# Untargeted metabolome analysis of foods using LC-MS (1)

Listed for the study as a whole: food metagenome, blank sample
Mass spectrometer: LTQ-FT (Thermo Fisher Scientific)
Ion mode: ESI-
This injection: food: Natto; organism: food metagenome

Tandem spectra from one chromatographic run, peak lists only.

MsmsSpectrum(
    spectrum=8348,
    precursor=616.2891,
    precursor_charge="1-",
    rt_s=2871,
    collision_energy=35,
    mzs=[195.0645, 203.0848, 239.0258, 283.2126, 389.1597, 443.3679, 460.3714, 487.3022, 559.3238, 572.4219],
    intensities=[11, 10, 22, 12, 27, 15, 14, 100, 10, 17]
)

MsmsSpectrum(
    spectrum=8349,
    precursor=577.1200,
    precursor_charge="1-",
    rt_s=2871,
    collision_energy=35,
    mzs=[167.0800, 261.1082, 383.0409, 409.1349, 473.0356, 517.0703, 546.5528, 553.4051, 558.3062, 559.4218],
    intensities=[2, 3, 13, 3, 2, 32, 5, 100, 5, 3]
)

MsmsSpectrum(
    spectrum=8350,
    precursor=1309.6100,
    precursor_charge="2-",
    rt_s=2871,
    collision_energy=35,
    mzs=[835.4538, 907.3647, 925.5232, 1043.5007, 1147.4614, 1205.5375, 1249.5405, 1266.9761, 1267.6741, 1291.4716],
    intensities=[11, 11, 23, 21, 7, 100, 41, 6, 71, 22]
)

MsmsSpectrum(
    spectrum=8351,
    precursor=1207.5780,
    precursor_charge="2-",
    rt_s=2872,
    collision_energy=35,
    mzs=[1043.2169, 1043.8972, 1045.5555, 1105.4353, 1106.3027, 1147.6396, 1164.4513, 1189.4097, 1267.6812, 1309.6133],
    intensities=[10, 26, 8, 100, 25, 37, 9, 19, 50, 58]
)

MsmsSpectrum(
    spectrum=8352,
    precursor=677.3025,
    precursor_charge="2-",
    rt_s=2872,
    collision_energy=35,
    mzs=[624.5162, 633.5010, 654.3636, 659.4565, 1249.5767, 1309.5787, 1310.6154],
    intensities=[60, 62, 100, 4, 5, 32, 9]
)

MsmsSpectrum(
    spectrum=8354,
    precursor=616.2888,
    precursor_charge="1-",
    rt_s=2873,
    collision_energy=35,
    mzs=[203.1289, 239.1137, 283.0712, 389.2441, 443.2791, 460.2698, 487.3284, 559.4096, 572.3912, 598.2670],
    intensities=[10, 19, 15, 16, 13, 16, 100, 11, 20, 7]
)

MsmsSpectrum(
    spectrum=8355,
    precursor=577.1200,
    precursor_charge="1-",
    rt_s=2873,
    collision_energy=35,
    mzs=[193.0880, 261.1744, 383.0375, 409.0259, 517.0544, 546.5637, 547.5018, 553.2834, 553.8977, 558.2900],
    intensities=[4, 5, 18, 4, 44, 12, 3, 100, 13, 6]
)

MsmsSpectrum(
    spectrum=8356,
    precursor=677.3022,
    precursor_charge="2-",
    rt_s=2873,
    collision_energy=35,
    mzs=[624.3640, 625.0004, 633.4575, 654.3287, 659.3295, 1249.6166, 1309.5507, 1310.6827],
    intensities=[51, 5, 56, 100, 4, 5, 32, 6]
)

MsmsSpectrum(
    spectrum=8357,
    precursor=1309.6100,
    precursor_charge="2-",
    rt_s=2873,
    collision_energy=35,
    mzs=[835.5432, 907.5405, 925.4895, 949.5282, 1043.5664, 1147.5706, 1205.5194, 1249.5389, 1267.5181, 1291.5082],
    intensities=[7, 11, 17, 6, 21, 6, 100, 44, 73, 23]
)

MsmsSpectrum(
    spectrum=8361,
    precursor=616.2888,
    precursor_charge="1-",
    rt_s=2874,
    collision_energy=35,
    mzs=[195.1543, 203.0288, 239.0518, 283.1550, 389.2617, 460.2752, 487.3132, 488.3812, 559.3595, 572.4085],
    intensities=[10, 11, 25, 17, 24, 15, 100, 27, 11, 20]
)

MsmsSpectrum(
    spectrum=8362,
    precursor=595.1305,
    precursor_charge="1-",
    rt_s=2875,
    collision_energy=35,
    mzs=[327.1490, 371.0217, 389.2662, 397.0837, 550.4362, 551.4304, 559.3962, 565.3201, 576.3161, 577.2836],
    intensities=[7, 100, 14, 35, 18, 8, 16, 5, 45, 21]
)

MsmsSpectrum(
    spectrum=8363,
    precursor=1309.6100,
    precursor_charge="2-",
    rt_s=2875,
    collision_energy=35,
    mzs=[835.5928, 881.6857, 907.4242, 925.5702, 1043.6436, 1205.5710, 1249.6720, 1267.5562, 1290.7581, 1291.5601],
    intensities=[9, 6, 10, 15, 20, 100, 34, 67, 8, 21]
)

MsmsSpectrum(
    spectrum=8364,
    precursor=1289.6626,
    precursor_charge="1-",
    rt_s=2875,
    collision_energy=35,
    mzs=[838.4998, 1245.5726],
    intensities=[4, 100]
)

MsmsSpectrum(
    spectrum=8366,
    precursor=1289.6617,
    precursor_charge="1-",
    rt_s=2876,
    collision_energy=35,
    mzs=[838.5399, 1245.5967],
    intensities=[3, 100]
)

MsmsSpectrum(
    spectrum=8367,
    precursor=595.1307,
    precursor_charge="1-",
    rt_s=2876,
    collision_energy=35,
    mzs=[223.0111, 265.2039, 327.1915, 353.2434, 371.0923, 389.1650, 397.0464, 550.3235, 576.2943, 577.3274],
    intensities=[6, 7, 14, 5, 100, 11, 32, 7, 13, 10]
)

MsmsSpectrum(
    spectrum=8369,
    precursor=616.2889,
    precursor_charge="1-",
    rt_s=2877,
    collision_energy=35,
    mzs=[203.1483, 239.1338, 283.0604, 389.2654, 443.3840, 460.3608, 487.3273, 488.3441, 559.3997, 572.3814],
    intensities=[11, 28, 15, 24, 11, 17, 100, 25, 10, 17]
)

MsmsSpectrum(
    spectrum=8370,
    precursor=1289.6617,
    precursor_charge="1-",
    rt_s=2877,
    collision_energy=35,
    mzs=[683.3776, 838.5200, 1245.6653, 1246.5934],
    intensities=[3, 4, 100, 66]
)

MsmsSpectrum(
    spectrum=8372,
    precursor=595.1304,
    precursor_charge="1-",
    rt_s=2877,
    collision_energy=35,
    mzs=[371.0688, 388.9857, 397.1071, 533.3116, 550.3948, 551.4850, 565.3293, 576.3394, 577.4194, 585.3861],
    intensities=[100, 17, 35, 14, 31, 14, 11, 65, 31, 12]
)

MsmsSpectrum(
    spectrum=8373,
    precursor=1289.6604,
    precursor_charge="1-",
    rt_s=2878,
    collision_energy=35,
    mzs=[838.6007, 1245.5460],
    intensities=[3, 100]
)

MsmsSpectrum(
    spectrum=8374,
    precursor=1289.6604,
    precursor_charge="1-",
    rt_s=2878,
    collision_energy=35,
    mzs=[838.5040, 1245.6886, 1246.6093],
    intensities=[4, 100, 73]
)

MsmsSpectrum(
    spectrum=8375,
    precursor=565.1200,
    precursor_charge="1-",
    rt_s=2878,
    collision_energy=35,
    mzs=[172.9264, 196.9830, 265.1444, 327.0892, 367.1546, 371.1517, 389.1484, 520.3289, 546.6191, 547.3090],
    intensities=[4, 5, 4, 9, 17, 100, 5, 5, 4, 6]
)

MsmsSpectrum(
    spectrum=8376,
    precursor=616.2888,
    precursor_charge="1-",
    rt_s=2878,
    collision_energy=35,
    mzs=[195.1155, 239.1068, 283.0918, 389.2409, 443.3115, 460.3775, 487.3438, 488.3990, 559.3954, 572.3786],
    intensities=[10, 22, 16, 23, 13, 17, 100, 25, 13, 18]
)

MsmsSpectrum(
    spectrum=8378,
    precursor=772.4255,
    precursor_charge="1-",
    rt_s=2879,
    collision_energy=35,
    mzs=[657.4710, 737.4648, 754.4412, 755.4896],
    intensities=[5, 96, 100, 5]
)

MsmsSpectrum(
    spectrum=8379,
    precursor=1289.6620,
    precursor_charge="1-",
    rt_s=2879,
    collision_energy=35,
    mzs=[838.5613, 1245.6536, 1246.6099],
    intensities=[4, 100, 55]
)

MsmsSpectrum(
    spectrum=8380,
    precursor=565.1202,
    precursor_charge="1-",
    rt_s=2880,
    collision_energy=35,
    mzs=[172.9884, 197.0761, 265.1250, 327.1518, 367.1451, 371.1253, 389.1616, 520.3323, 546.9427, 556.4669],
    intensities=[3, 6, 3, 13, 18, 100, 8, 3, 9, 3]
)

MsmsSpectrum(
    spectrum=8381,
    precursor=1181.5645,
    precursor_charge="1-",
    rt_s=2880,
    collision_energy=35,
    mzs=[1106.6606, 1107.5386, 1108.5854, 1119.7170, 1137.6072, 1144.6803, 1145.7378, 1151.7283, 1162.6949, 1163.5593],
    intensities=[9, 21, 8, 14, 24, 11, 13, 11, 79, 100]
)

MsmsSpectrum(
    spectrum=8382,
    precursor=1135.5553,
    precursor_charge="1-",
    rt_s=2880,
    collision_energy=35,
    mzs=[541.3864, 703.5731, 775.3600, 793.4290, 911.4740, 955.3960, 973.5457, 1073.5297, 1116.6190, 1117.5284],
    intensities=[22, 63, 78, 100, 62, 19, 77, 56, 51, 76]
)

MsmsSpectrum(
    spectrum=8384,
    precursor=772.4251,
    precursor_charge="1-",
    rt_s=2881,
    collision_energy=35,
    mzs=[657.5790, 737.4472, 754.4487, 755.5137],
    intensities=[4, 100, 100, 4]
)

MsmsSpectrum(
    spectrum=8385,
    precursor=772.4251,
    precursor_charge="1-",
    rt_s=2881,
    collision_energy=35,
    mzs=[657.5231, 658.5345, 737.5129, 738.5181, 754.4965, 755.4417, 756.4385],
    intensities=[3, 4, 54, 99, 73, 100, 6]
)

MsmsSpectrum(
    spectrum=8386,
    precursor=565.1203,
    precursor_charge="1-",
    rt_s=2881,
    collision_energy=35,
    mzs=[173.0187, 197.0867, 327.2095, 367.1174, 371.1255, 389.1796, 520.3877, 521.3602, 546.4926, 547.2404],
    intensities=[4, 6, 10, 19, 100, 6, 9, 3, 4, 8]
)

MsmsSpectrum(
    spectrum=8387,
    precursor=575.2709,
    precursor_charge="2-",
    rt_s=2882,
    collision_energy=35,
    mzs=[293.2479, 486.1972, 494.4594, 530.4240, 531.5128, 540.3806, 544.5013, 545.4617, 556.3278, 557.2894],
    intensities=[13, 14, 18, 23, 13, 20, 80, 16, 100, 52]
)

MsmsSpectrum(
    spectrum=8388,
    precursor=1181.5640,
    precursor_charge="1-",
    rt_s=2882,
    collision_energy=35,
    mzs=[1024.5699, 1106.6440, 1107.6060, 1119.5098, 1136.5857, 1137.5897, 1144.8506, 1150.5352, 1162.6206, 1163.5618],
    intensities=[11, 10, 22, 13, 13, 22, 11, 18, 69, 100]
)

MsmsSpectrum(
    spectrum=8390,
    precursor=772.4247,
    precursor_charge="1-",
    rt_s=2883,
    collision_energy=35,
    mzs=[657.5038, 737.4249, 754.4670, 755.4878],
    intensities=[4, 99, 100, 5]
)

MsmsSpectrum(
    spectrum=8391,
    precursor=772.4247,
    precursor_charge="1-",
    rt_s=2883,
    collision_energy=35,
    mzs=[657.5198, 658.5775, 737.4665, 738.4883, 754.5121, 755.4305, 756.4409],
    intensities=[5, 3, 73, 65, 100, 67, 4]
)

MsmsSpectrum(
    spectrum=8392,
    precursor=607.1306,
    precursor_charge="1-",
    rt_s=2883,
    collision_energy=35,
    mzs=[193.0342, 197.0104, 261.0529, 265.0957, 309.0742, 409.0134, 412.9659, 546.9950, 588.3248, 589.2759],
    intensities=[34, 13, 17, 24, 10, 64, 35, 100, 24, 12]
)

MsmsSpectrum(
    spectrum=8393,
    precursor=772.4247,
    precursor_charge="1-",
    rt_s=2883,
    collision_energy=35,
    mzs=[658.5608, 659.6027, 738.4337, 739.4726, 755.4282, 756.4746, 757.4737],
    intensities=[3, 3, 37, 86, 49, 100, 5]
)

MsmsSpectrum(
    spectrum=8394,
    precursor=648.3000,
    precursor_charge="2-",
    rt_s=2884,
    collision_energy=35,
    mzs=[333.1786, 547.6300, 603.5010, 604.4306, 608.8323, 617.5323, 618.2881, 625.4609, 630.3444, 631.5068],
    intensities=[22, 37, 22, 42, 22, 100, 21, 27, 27, 24]
)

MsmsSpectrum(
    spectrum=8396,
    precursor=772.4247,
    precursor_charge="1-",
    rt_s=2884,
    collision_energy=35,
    mzs=[657.5296, 658.5468, 737.4451, 738.4840, 754.4847, 755.4769, 756.4024],
    intensities=[4, 2, 76, 62, 100, 70, 3]
)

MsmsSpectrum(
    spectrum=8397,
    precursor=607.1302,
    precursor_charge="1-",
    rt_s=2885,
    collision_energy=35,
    mzs=[193.0404, 197.0630, 261.0450, 265.0552, 409.1144, 412.9814, 546.9491, 562.2513, 588.3218, 589.4058],
    intensities=[36, 15, 20, 19, 59, 30, 100, 12, 26, 16]
)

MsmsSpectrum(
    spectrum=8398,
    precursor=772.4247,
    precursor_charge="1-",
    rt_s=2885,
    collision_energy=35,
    mzs=[659.5349, 737.5249, 738.6707, 739.4661, 754.8016, 755.6564, 756.4940, 757.5837],
    intensities=[3, 3, 24, 92, 4, 21, 100, 4]
)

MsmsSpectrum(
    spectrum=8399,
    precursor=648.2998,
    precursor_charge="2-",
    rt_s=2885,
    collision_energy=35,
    mzs=[479.3432, 585.2974, 603.4434, 604.5046, 617.4734, 618.6064, 625.3552, 630.3298, 631.4188, 639.6497],
    intensities=[26, 29, 49, 91, 100, 30, 41, 88, 30, 29]
)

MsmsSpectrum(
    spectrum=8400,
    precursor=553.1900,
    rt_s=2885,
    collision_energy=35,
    mzs=[167.0369, 197.2349, 241.1204, 242.1789, 325.2132, 385.2181, 421.3002, 471.5331, 509.4368, 535.4207],
    intensities=[51, 14, 31, 87, 20, 81, 21, 100, 15, 50]
)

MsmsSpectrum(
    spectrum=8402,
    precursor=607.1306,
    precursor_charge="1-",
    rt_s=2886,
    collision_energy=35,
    mzs=[193.0803, 197.1167, 261.1421, 265.0879, 409.0028, 413.0811, 546.9706, 562.4905, 588.3116, 589.3887],
    intensities=[46, 16, 19, 22, 69, 35, 100, 14, 31, 14]
)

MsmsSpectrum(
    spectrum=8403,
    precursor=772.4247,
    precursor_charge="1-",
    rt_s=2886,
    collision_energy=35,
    mzs=[659.5396, 737.6628, 738.6171, 739.4935, 755.3987, 756.4477, 757.5445],
    intensities=[3, 3, 21, 87, 21, 100, 4]
)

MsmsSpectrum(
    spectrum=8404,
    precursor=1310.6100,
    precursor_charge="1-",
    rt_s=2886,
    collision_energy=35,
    mzs=[835.5688, 925.4987, 1043.4952, 1205.5331, 1206.6309, 1249.5331, 1250.5337, 1267.5345, 1268.5616, 1291.4946],
    intensities=[14, 30, 28, 100, 33, 54, 17, 91, 33, 19]
)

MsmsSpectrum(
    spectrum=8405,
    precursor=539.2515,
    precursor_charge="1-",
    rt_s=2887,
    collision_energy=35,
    mzs=[391.2733, 508.3680, 521.2808],
    intensities=[3, 3, 100]
)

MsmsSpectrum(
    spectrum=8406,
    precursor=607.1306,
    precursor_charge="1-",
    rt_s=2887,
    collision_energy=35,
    mzs=[193.0403, 408.8685, 545.2374, 547.1054, 563.2348, 564.3518, 577.4290, 589.2781, 590.0903, 598.7754],
    intensities=[11, 11, 11, 28, 53, 10, 65, 100, 24, 39]
)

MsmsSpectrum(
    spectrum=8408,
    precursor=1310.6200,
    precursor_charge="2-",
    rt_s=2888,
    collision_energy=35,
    mzs=[835.5110, 925.4852, 1043.5277, 1205.5747, 1206.5726, 1249.4910, 1250.5452, 1267.6123, 1268.6575, 1291.5045],
    intensities=[12, 27, 26, 100, 34, 44, 18, 76, 28, 17]
)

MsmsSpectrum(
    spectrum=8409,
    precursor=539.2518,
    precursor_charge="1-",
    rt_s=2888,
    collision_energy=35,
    mzs=[391.2817, 521.2870],
    intensities=[3, 100]
)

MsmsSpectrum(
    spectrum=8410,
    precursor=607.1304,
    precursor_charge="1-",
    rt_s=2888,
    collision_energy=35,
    mzs=[192.9782, 261.1558, 409.0680, 412.9717, 546.9811, 563.3265, 577.2511, 589.3947, 590.4083, 598.7650],
    intensities=[29, 18, 63, 30, 100, 18, 22, 56, 23, 28]
)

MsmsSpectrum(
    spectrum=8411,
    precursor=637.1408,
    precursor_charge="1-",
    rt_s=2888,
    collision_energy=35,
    mzs=[213.1355, 292.0813, 326.2338, 327.2449, 575.3905, 576.9453, 592.6529, 593.5974, 618.2868, 619.2695],
    intensities=[43, 42, 55, 41, 26, 38, 52, 54, 100, 69]
)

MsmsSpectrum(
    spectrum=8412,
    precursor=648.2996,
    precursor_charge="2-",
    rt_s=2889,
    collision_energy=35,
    mzs=[316.1111, 386.2305, 603.5392, 604.5827, 617.5640, 618.3429, 625.4407, 629.6523, 630.5703, 1086.7976],
    intensities=[29, 51, 68, 36, 60, 26, 39, 100, 49, 41]
)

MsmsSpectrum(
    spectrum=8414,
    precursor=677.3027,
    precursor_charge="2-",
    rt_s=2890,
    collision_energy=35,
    mzs=[431.1789, 548.3350, 624.4507, 633.3715, 645.3895, 647.4258, 654.3277, 658.6150, 659.3848, 1309.4572],
    intensities=[11, 9, 58, 57, 10, 30, 100, 12, 53, 34]
)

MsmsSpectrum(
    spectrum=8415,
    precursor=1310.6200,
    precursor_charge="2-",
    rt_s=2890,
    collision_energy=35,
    mzs=[907.3977, 925.4913, 1043.5244, 1205.5823, 1206.5830, 1249.5217, 1250.6235, 1267.5638, 1268.6672, 1291.4695],
    intensities=[13, 23, 33, 100, 46, 43, 19, 95, 40, 17]
)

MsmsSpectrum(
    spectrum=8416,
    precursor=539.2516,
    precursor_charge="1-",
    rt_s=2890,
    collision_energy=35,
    mzs=[391.2388, 521.2700],
    intensities=[2, 100]
)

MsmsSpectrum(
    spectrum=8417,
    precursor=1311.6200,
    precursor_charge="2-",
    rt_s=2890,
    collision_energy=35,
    mzs=[926.5229, 1044.5171, 1205.7064, 1206.5725, 1207.6049, 1250.5847, 1267.7435, 1268.5894, 1269.6246, 1292.5459],
    intensities=[15, 22, 20, 100, 15, 42, 20, 85, 19, 25]
)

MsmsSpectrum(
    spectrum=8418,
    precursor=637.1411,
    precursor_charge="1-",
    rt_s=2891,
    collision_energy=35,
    mzs=[213.1328, 285.2859, 326.2766, 521.4355, 572.2830, 577.1786, 592.4333, 593.6509, 618.4419, 619.2429],
    intensities=[28, 31, 16, 33, 24, 21, 19, 18, 100, 34]
)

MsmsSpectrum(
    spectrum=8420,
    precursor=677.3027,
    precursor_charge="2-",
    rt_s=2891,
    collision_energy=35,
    mzs=[431.2311, 615.5652, 624.4160, 631.9178, 633.3709, 646.3987, 647.5219, 654.2455, 659.3118, 1309.7017],
    intensities=[18, 7, 19, 5, 72, 7, 18, 100, 45, 14]
)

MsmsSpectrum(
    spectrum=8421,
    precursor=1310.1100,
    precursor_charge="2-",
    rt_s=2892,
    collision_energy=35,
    mzs=[835.5399, 881.4576, 907.5253, 925.5017, 1043.4824, 1147.6594, 1205.6376, 1249.5575, 1267.6006, 1291.5006],
    intensities=[12, 11, 13, 27, 28, 8, 100, 57, 87, 21]
)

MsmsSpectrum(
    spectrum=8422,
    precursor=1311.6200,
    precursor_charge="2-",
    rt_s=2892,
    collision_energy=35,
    mzs=[926.5337, 1044.5109, 1205.7170, 1206.5823, 1207.5270, 1250.5996, 1267.7938, 1268.5869, 1269.5707, 1292.5076],
    intensities=[17, 22, 16, 100, 19, 46, 21, 70, 21, 18]
)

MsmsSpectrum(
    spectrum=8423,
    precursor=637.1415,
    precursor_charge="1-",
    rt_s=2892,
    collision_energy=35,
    mzs=[292.1855, 326.3419, 505.2825, 548.4414, 574.1032, 592.5056, 606.5012, 607.3239, 618.3021, 619.2961],
    intensities=[37, 23, 42, 22, 16, 34, 35, 16, 100, 26]
)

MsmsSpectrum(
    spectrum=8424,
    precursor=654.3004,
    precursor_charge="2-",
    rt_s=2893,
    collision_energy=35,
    mzs=[551.7487, 552.4891, 609.4184, 610.4785, 623.9081, 624.5136, 633.2885, 635.4100, 636.3414, 637.6483],
    intensities=[18, 16, 23, 30, 36, 35, 100, 11, 35, 10]
)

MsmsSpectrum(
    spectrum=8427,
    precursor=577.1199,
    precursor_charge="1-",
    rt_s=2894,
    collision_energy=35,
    mzs=[193.0040, 235.0341, 261.0632, 278.9457, 323.1582, 383.0633, 409.0491, 516.9747, 546.3635, 558.3195],
    intensities=[32, 16, 8, 9, 8, 40, 84, 100, 13, 10]
)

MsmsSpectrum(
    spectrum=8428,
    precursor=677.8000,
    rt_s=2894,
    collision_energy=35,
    mzs=[413.1194, 431.1646, 624.3116, 633.4919, 647.4412, 654.3127, 655.5825, 659.2722, 660.3160, 668.7973],
    intensities=[15, 36, 33, 92, 29, 100, 12, 85, 29, 33]
)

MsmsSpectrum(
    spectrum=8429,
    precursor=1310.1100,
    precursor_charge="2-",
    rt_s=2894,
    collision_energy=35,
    mzs=[835.4781, 881.4263, 907.3817, 925.6112, 1043.4480, 1147.5205, 1205.5142, 1249.5266, 1267.5469, 1291.4332],
    intensities=[11, 10, 8, 24, 24, 8, 100, 55, 96, 25]
)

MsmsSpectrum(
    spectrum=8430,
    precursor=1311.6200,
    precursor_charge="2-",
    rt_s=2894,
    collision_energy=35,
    mzs=[926.4875, 1044.5494, 1205.7700, 1206.5815, 1207.5959, 1250.6057, 1267.7382, 1268.6263, 1269.5369, 1292.4810],
    intensities=[18, 19, 18, 100, 13, 43, 16, 89, 18, 18]
)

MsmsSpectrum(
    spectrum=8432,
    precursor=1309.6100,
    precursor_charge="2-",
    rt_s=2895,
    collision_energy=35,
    mzs=[749.3749, 835.5737, 907.4355, 925.5492, 1043.6113, 1147.6285, 1205.5234, 1249.6169, 1267.5366, 1291.5248],
    intensities=[7, 9, 10, 20, 21, 6, 100, 46, 69, 20]
)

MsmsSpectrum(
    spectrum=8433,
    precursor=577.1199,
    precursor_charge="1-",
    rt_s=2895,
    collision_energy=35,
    mzs=[193.0280, 235.0971, 261.0319, 278.9534, 382.9807, 401.1498, 409.0706, 516.9774, 546.4379, 558.3226],
    intensities=[29, 13, 8, 9, 33, 7, 71, 100, 6, 10]
)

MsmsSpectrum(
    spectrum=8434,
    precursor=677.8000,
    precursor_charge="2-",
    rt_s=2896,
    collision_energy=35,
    mzs=[413.2238, 431.2595, 633.3642, 634.3820, 641.3384, 647.4396, 654.3807, 659.3361, 660.2819, 668.5648],
    intensities=[14, 55, 95, 11, 11, 55, 32, 100, 13, 14]
)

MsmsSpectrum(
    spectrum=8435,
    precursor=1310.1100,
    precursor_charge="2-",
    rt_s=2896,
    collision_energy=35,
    mzs=[835.5637, 881.5577, 907.5092, 925.5123, 967.5295, 1043.5940, 1205.5350, 1249.5603, 1267.5850, 1291.4724],
    intensities=[15, 8, 12, 25, 7, 27, 100, 49, 80, 21]
)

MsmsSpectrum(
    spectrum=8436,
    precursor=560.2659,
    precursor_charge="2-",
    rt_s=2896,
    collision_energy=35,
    mzs=[194.9691, 200.0638, 238.9398, 276.4167, 430.2337, 471.3291, 516.4624, 530.4625, 541.3511, 542.3601],
    intensities=[24, 25, 32, 40, 28, 24, 100, 21, 52, 93]
)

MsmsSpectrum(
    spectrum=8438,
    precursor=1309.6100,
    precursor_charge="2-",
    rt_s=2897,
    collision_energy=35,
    mzs=[835.4758, 881.4740, 907.5868, 925.5851, 967.5929, 1043.4386, 1205.5161, 1249.6204, 1267.5444, 1291.5128],
    intensities=[10, 8, 9, 21, 6, 19, 100, 39, 75, 15]
)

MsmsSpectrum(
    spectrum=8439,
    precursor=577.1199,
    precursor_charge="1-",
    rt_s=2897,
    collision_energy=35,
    mzs=[193.0789, 235.0479, 261.1461, 279.0509, 323.1432, 383.0924, 408.9666, 517.0369, 546.3831, 558.2850],
    intensities=[28, 11, 10, 11, 8, 42, 79, 100, 11, 14]
)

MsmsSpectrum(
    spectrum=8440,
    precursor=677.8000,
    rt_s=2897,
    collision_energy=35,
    mzs=[263.1400, 413.2429, 431.2062, 561.2952, 589.5051, 633.5338, 647.5145, 654.3591, 659.3441, 668.8693],
    intensities=[9, 15, 63, 6, 7, 51, 52, 6, 100, 13]
)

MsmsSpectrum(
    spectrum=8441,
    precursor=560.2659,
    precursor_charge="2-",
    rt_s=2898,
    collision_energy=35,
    mzs=[200.0569, 242.1934, 430.3669, 472.2345, 515.5864, 516.5493, 528.9671, 537.3133, 541.4335, 542.3659],
    intensities=[9, 12, 16, 9, 35, 33, 8, 100, 51, 38]
)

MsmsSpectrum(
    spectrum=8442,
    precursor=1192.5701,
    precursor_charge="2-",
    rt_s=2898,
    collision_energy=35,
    mzs=[1075.6077, 1104.0599, 1104.7366, 1130.5254, 1147.5646, 1148.5975, 1173.4854, 1174.5303, 1309.5496],
    intensities=[11, 3, 2, 2, 100, 65, 5, 6, 5]
)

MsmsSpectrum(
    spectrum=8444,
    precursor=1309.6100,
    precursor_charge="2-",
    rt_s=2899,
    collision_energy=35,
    mzs=[835.4886, 907.3843, 925.5337, 967.5531, 1043.4443, 1147.6763, 1205.5161, 1249.6744, 1267.5942, 1291.5972],
    intensities=[8, 9, 20, 6, 24, 8, 100, 41, 75, 18]
)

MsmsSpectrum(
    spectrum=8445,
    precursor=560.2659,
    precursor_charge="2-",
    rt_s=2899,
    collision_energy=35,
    mzs=[413.4583, 430.5109, 515.3322, 516.3542, 529.9680, 537.3506, 541.3003, 542.4130, 550.6725, 913.5526],
    intensities=[2, 5, 4, 6, 3, 100, 8, 7, 3, 6]
)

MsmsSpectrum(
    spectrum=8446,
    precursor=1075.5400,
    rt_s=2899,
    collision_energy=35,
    mzs=[473.5208, 587.4049, 605.4877, 631.4935, 719.4822, 763.5102, 767.4631, 925.5590, 1056.6615, 1057.5730],
    intensities=[12, 9, 20, 10, 11, 40, 9, 100, 7, 10]
)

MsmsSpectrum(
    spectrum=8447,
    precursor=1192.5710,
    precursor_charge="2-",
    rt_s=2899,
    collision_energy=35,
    mzs=[1075.5065, 1076.5439, 1104.4867, 1117.4895, 1148.4578, 1149.5125, 1174.4677, 1267.6093, 1309.5674, 1310.6033],
    intensities=[99, 17, 5, 5, 100, 7, 5, 7, 94, 10]
)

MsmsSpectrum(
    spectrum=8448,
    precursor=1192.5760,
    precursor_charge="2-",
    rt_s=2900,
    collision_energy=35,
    mzs=[1075.5652, 1104.5518, 1147.4968, 1148.5188, 1173.5792, 1174.5071, 1307.5925, 1309.5503],
    intensities=[9, 3, 100, 55, 5, 4, 2, 5]
)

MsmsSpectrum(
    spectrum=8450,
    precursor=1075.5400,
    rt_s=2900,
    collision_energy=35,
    mzs=[473.3631, 587.5640, 605.5189, 631.5549, 719.5099, 763.5283, 767.5535, 849.5420, 925.4735, 1057.6184],
    intensities=[9, 12, 23, 9, 15, 41, 12, 7, 100, 10]
)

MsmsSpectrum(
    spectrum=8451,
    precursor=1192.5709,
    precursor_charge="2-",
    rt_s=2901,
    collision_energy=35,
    mzs=[1075.4939, 1076.6018, 1104.5630, 1147.9779, 1148.5911, 1149.6493, 1174.5261, 1267.5320, 1309.5233, 1310.5673],
    intensities=[100, 15, 6, 21, 95, 7, 7, 6, 86, 15]
)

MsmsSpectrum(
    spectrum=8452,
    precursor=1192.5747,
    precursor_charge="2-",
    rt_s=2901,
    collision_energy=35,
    mzs=[1016.4237, 1075.4854, 1104.6281, 1130.4827, 1147.5614, 1148.5125, 1173.5671, 1174.5182, 1307.5583, 1309.5957],
    intensities=[2, 7, 4, 3, 100, 57, 6, 4, 2, 3]
)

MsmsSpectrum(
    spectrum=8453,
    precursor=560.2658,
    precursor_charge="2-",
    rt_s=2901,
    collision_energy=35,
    mzs=[537.4195, 913.5871],
    intensities=[100, 3]
)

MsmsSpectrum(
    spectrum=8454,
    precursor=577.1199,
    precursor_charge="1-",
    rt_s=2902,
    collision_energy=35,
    mzs=[193.0841, 235.0981, 242.2268, 261.1073, 383.0155, 408.9993, 516.9822, 534.4842, 559.2557, 560.3212],
    intensities=[25, 8, 21, 10, 34, 69, 100, 8, 10, 9]
)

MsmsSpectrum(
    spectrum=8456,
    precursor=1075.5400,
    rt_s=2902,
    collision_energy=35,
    mzs=[473.5220, 587.4556, 605.5343, 631.5929, 719.4357, 763.4795, 767.5482, 925.5515, 1056.4333, 1057.4634],
    intensities=[7, 8, 22, 14, 20, 34, 7, 100, 10, 17]
)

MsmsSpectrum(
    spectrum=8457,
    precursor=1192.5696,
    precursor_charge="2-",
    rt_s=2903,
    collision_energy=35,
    mzs=[1075.5573, 1076.5402, 1104.5330, 1147.9397, 1148.5492, 1149.5081, 1174.5420, 1267.4778, 1309.5225, 1310.6365],
    intensities=[66, 7, 6, 13, 100, 8, 7, 3, 59, 6]
)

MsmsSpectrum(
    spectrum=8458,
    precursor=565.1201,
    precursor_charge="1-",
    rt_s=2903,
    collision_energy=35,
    mzs=[327.2347, 341.1804, 367.0782, 371.1455, 389.1641, 520.2726, 521.3985, 535.4286, 546.3356, 547.2083],
    intensities=[8, 8, 42, 100, 8, 22, 11, 16, 11, 10]
)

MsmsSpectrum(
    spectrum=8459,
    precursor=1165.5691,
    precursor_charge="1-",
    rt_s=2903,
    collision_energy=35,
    mzs=[1076.7311, 1077.5016, 1121.8481, 1131.7195, 1134.5396, 1135.7261, 1144.1123, 1146.6096, 1147.5322, 1150.7676],
    intensities=[16, 18, 26, 17, 18, 30, 12, 59, 100, 13]
)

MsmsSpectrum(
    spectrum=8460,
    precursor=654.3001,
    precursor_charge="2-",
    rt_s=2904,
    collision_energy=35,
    mzs=[551.7065, 552.3869, 609.5385, 610.5347, 623.5195, 624.3241, 633.1335, 635.6563, 636.3924, 644.8994],
    intensities=[28, 19, 28, 38, 49, 73, 100, 31, 66, 11]
)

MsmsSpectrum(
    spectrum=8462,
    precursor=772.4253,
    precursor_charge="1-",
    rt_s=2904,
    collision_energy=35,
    mzs=[568.3575, 657.5491, 728.5740, 737.4465, 754.4135, 755.3965],
    intensities=[2, 4, 3, 99, 100, 5]
)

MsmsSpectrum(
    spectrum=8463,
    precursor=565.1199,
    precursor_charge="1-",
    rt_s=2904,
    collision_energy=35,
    mzs=[172.9311, 265.1189, 323.0991, 327.1861, 367.0576, 371.1371, 389.1490, 520.3400, 546.3699, 547.2628],
    intensities=[5, 6, 6, 10, 35, 100, 9, 9, 6, 6]
)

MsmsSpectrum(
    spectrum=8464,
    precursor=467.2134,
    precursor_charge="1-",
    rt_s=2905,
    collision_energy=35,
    mzs=[421.2130],
    intensities=[100]
)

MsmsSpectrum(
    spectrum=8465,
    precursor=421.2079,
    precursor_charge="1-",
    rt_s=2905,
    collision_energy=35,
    mzs=[125.0041, 130.9718, 148.9200, 161.0598, 191.0410, 233.1017, 289.1758, 291.2265, 293.0965, 335.3675],
    intensities=[4, 14, 14, 25, 9, 6, 100, 3, 13, 4]
)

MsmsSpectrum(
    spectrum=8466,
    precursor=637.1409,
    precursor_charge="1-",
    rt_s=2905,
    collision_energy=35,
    mzs=[375.3320, 425.4792, 498.2051, 506.3800, 508.0984, 536.2911, 593.4837, 607.1985, 619.2802, 620.4133],
    intensities=[3, 2, 2, 4, 3, 3, 100, 5, 10, 3]
)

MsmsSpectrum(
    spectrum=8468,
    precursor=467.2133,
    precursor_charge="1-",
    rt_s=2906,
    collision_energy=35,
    mzs=[421.2425],
    intensities=[100]
)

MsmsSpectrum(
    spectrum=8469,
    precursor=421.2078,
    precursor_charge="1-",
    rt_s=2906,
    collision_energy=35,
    mzs=[124.9637, 131.0356, 143.1421, 148.9729, 161.0422, 191.0687, 233.0024, 289.1221, 291.1551, 293.1566],
    intensities=[4, 13, 3, 13, 18, 9, 7, 100, 3, 13]
)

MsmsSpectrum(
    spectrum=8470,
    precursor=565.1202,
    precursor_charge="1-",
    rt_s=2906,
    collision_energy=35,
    mzs=[172.9935, 265.1656, 327.1440, 367.1512, 371.1380, 389.1029, 520.2935, 521.3702, 535.3433, 547.2025],
    intensities=[7, 5, 13, 34, 100, 7, 6, 6, 5, 8]
)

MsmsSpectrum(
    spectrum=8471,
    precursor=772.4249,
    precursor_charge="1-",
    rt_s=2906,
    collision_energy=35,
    mzs=[291.2137, 494.3369, 568.3744, 643.3522, 657.6424, 715.4390, 728.4893, 737.4595, 754.4363, 755.3567],
    intensities=[5, 5, 4, 4, 3, 3, 3, 100, 92, 6]
)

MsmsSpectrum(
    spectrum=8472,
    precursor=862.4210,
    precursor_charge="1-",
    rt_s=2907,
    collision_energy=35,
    mzs=[634.2811, 817.4637, 818.4209, 826.4393, 844.4105],
    intensities=[2, 4, 2, 17, 100]
)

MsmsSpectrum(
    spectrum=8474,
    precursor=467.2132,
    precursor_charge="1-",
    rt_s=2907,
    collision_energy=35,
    mzs=[421.1891],
    intensities=[100]
)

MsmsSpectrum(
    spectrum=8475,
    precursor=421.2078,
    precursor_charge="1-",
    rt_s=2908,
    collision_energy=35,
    mzs=[124.9634, 130.9776, 148.9000, 158.9742, 160.9581, 191.1447, 233.1214, 271.2547, 289.2148, 293.1208],
    intensities=[3, 10, 10, 3, 20, 7, 6, 2, 100, 11]
)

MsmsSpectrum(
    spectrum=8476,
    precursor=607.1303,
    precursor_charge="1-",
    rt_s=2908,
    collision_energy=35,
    mzs=[278.2402, 279.1987, 544.3212, 547.1483, 562.4175, 576.3401, 577.4029, 588.3821, 589.3272, 597.4380],
    intensities=[12, 9, 10, 13, 36, 14, 14, 100, 25, 9]
)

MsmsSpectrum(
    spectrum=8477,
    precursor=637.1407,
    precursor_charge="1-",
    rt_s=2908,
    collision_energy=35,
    mzs=[506.4431, 536.4378, 593.4821, 607.5579, 619.4761],
    intensities=[2, 3, 100, 4, 8]
)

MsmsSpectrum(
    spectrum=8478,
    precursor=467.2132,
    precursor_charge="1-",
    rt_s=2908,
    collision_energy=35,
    mzs=[186.2081, 227.2140, 238.0428, 338.2206, 339.3446, 422.3380, 424.3800, 425.3059, 438.7029, 450.3823],
    intensities=[3, 7, 2, 3, 5, 100, 5, 3, 3, 14]
)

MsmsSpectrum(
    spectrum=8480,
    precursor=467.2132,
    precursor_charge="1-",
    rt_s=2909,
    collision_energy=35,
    mzs=[421.4248, 422.2583, 450.3126],
    intensities=[9, 100, 2]
)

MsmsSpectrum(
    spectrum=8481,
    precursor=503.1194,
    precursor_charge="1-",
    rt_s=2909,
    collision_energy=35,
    mzs=[253.0391, 457.1663, 459.3258],
    intensities=[59, 100, 2]
)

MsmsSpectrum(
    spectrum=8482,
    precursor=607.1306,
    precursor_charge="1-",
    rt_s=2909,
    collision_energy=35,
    mzs=[193.0313, 197.0291, 261.1134, 265.0461, 409.0776, 413.1310, 547.0248, 562.4047, 588.3654, 589.4034],
    intensities=[14, 51, 19, 30, 15, 25, 100, 21, 76, 24]
)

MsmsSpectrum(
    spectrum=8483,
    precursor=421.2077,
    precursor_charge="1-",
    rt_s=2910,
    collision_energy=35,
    mzs=[125.0267, 130.9356, 148.9385, 161.0065, 191.0135, 233.1037, 271.1802, 289.1227, 290.1454, 293.0674],
    intensities=[5, 12, 15, 25, 10, 8, 3, 100, 5, 15]
)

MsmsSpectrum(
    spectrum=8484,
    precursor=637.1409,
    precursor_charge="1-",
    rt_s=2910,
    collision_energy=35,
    mzs=[498.4145, 506.4666, 536.3522, 593.4833, 619.3584, 620.3561],
    intensities=[3, 2, 4, 100, 5, 3]
)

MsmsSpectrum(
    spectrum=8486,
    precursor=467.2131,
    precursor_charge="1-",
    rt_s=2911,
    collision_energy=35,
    mzs=[422.2826],
    intensities=[100]
)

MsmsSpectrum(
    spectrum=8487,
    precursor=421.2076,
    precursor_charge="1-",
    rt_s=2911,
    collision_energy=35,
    mzs=[124.9365, 130.9907, 149.0253, 161.0513, 191.0932, 232.9865, 271.0647, 289.1378, 290.2283, 293.0623],
    intensities=[5, 12, 14, 20, 10, 11, 3, 100, 14, 12]
)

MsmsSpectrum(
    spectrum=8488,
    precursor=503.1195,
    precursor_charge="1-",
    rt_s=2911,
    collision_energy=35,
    mzs=[253.0508, 457.2132],
    intensities=[54, 100]
)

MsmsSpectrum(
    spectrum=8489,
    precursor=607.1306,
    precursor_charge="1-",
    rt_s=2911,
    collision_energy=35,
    mzs=[278.1010, 279.2388, 280.2302, 397.3849, 562.3734, 563.3975, 576.3749, 577.4671, 588.3600, 589.4485],
    intensities=[15, 15, 10, 9, 32, 17, 13, 13, 100, 18]
)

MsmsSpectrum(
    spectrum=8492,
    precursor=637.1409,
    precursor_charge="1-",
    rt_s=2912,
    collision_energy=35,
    mzs=[197.0970, 223.1150, 265.1282, 291.2072, 308.9805, 412.9532, 439.0740, 576.9901, 593.4481, 619.3001],
    intensities=[14, 51, 25, 21, 17, 35, 59, 100, 65, 14]
)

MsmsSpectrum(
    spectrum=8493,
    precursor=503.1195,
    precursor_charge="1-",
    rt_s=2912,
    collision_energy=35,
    mzs=[253.0543, 457.1901],
    intensities=[54, 100]
)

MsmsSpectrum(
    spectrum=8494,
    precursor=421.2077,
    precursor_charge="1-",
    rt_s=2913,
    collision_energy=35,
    mzs=[124.9346, 130.9266, 149.0080, 161.0375, 191.1077, 233.0735, 271.2268, 289.1480, 290.2582, 293.1473],
    intensities=[4, 11, 14, 26, 9, 8, 3, 100, 10, 12]
)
